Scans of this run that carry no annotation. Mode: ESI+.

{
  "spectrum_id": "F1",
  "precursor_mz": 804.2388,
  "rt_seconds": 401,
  "ions": [[129.1018,1000],[120.0808,462],[110.0711,379],[136.0741,331],[240.1309,328],[213.0879,306],[212.1005,243],[171.1096,217],[326.1680,192],[285.1959,190],[130.1029,184],[266.1124,181],[533.2398,178],[484.2411,176],[121.0852,172],[228.1291,172],[230.1413,172],[421.2045,170],[316.1433,168],[174.1306,165],[211.1453,164],[269.1154,162],[368.1724,162],[159.0859,161],[169.0986,161],[405.1646,161],[185.0874,158],[197.1282,150]]
}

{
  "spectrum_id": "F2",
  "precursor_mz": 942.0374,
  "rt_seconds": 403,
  "ions": [[120.0800,1000],[129.1022,1000],[102.0553,313],[716.4412,274],[216.0954,258],[346.1382,250],[243.1333,244],[242.1492,240],[716.9369,227],[277.1184,216],[203.1008,203],[157.0972,202],[824.0085,187],[630.9119,177],[889.5220,176],[259.1050,174],[344.1797,173],[823.5044,173],[197.1273,168],[201.1236,165],[841.3990,159],[299.1385,158],[173.1271,157],[287.0984,155],[171.0775,155],[631.4178,151],[356.1444,150],[233.0580,150]]
}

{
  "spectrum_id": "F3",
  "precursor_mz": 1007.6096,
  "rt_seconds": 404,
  "ions": [[120.0804,1000],[129.1019,367],[259.1055,279],[824.0157,231],[216.0997,210],[186.1231,202],[824.5121,200],[277.1200,196],[173.1288,193],[823.5060,185],[240.1321,172],[288.1232,166],[292.1265,162],[430.2191,162],[187.1409,161],[260.1105,161],[889.5345,161],[242.1505,145],[997.0584,144],[201.1213,142],[241.0878,138],[841.3785,138],[346.1353,136],[159.1121,131],[478.2359,128],[316.1145,127],[840.3911,125],[185.0879,124]]
}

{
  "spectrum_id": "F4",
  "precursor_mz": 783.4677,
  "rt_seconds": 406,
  "ions": [[120.0799,1000],[129.1026,778],[136.0740,273],[159.0903,262],[157.0967,218],[169.0978,208],[216.0939,202],[110.0710,188],[171.1138,162],[201.1231,161],[212.1001,153],[228.1333,150],[173.1259,146],[240.1360,145],[195.1146,140],[101.0708,134],[153.0657,131],[244.0929,129],[169.1298,126],[215.1360,126],[104.0552,124],[197.1284,123],[183.1099,122],[226.1169,121],[141.0661,120],[292.1278,118],[241.0813,116],[213.0868,112]]
}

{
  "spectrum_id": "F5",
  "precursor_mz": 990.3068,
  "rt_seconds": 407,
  "ions": [[120.0810,1000],[129.1025,937],[130.0634,515],[136.0740,492],[169.1364,410],[430.2242,347],[110.0702,345],[813.0941,336],[229.0820,329],[645.6905,322],[185.0893,298],[171.1160,296],[250.1615,296],[369.1489,294],[237.1331,289],[972.0278,289],[156.0798,284],[384.1430,275],[282.1061,263],[311.1748,261],[501.2431,261],[132.0790,256],[270.1777,254],[681.3288,252],[130.1037,247],[102.0567,245],[301.1120,242],[159.0932,240]]
}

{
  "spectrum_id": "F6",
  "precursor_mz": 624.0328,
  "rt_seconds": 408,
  "ions": [[622.0294,1000],[540.0045,126],[558.0156,45],[477.9878,44],[393.9693,35],[475.9927,32],[455.9848,25],[624.0319,22],[541.0081,22]]
}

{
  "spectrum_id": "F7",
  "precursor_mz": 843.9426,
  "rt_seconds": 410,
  "ions": [[129.1018,1000],[120.0800,989],[110.0721,645],[136.0756,621],[169.0970,434],[185.1641,420],[159.0905,394],[210.1083,267],[541.2668,265],[338.1916,258],[199.1103,254],[187.1427,248],[185.0886,242],[285.1323,242],[212.1044,233],[284.1198,233],[194.0908,232],[226.1209,226],[209.1044,225],[270.1483,218],[812.4481,216],[143.1188,207],[156.0765,202],[255.1495,202],[225.1045,198],[538.2234,194],[173.1256,193],[213.1584,192]]
}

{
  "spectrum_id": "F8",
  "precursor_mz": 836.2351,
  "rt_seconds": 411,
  "ions": [[129.1024,1000],[136.0751,920],[120.0811,839],[237.1350,747],[110.0722,647],[209.1025,342],[166.0601,332],[226.1560,298],[104.0540,271],[156.0754,246],[284.1239,246],[294.1812,240],[227.1050,239],[268.1269,237],[420.2224,235],[159.0888,232],[171.1125,221],[214.1201,210],[228.1370,208],[231.1141,208],[186.0867,206],[201.1208,206],[231.1445,203],[143.0792,202],[285.1328,197],[183.1105,195],[275.1274,194],[215.1373,193]]
}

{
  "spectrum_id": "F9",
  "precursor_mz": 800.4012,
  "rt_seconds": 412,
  "ions": [[110.0704,1000],[129.1020,917],[238.1201,505],[120.0797,503],[240.1340,428],[136.0760,397],[209.1013,378],[244.1235,368],[185.1671,361],[159.0903,347],[213.1573,338],[186.0851,328],[186.1251,328],[172.1135,299],[157.0956,292],[215.1371,292],[199.1054,288],[167.1194,286],[195.1075,286],[261.1231,278],[171.1129,274],[141.0675,271],[236.1131,267],[155.0789,257],[200.1344,244],[183.1508,242],[199.1804,242],[393.1676,240]]
}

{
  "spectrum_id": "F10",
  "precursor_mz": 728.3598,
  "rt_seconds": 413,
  "ions": [[120.0821,1000],[110.0712,617],[136.0770,379],[173.0909,352],[129.1007,347],[201.1187,333],[173.1241,303],[215.1000,288],[159.0893,286],[284.1590,255],[325.1872,255],[213.0858,253],[231.1226,253],[208.1029,240],[155.1167,236],[183.1482,236],[308.1622,234],[266.1215,227],[357.1492,227],[237.1298,225],[207.1124,221],[110.0940,217],[157.0938,217],[183.1091,217],[199.0701,217],[233.1617,217],[643.3306,217],[169.1348,215]]
}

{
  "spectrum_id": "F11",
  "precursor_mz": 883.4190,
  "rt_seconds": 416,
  "ions": [[129.1025,1000],[120.0792,870],[136.0755,799],[110.0697,660],[237.1318,571],[187.1448,540],[185.0901,427],[173.1285,392],[298.1358,389],[284.1157,368],[121.0865,365],[141.1017,342],[159.0791,304],[171.1262,302],[823.5281,297],[103.0550,292],[244.0915,290],[755.4027,285],[220.1115,281],[328.1792,278],[350.2156,276],[430.2397,276],[102.0564,274],[243.1413,274],[464.2477,274],[197.1007,269],[242.1482,269],[271.1397,269]]
}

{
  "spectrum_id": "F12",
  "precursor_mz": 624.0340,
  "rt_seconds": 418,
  "ions": [[622.0294,1000],[540.0050,130],[477.9885,58],[558.0154,48],[475.9922,33],[393.9700,32],[455.9859,31],[624.0314,27],[413.9756,21]]
}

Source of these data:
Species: Homo sapiens
MS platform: maXis
Preparation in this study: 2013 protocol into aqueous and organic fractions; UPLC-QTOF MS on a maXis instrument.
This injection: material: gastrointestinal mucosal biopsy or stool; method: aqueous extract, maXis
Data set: Human dataset
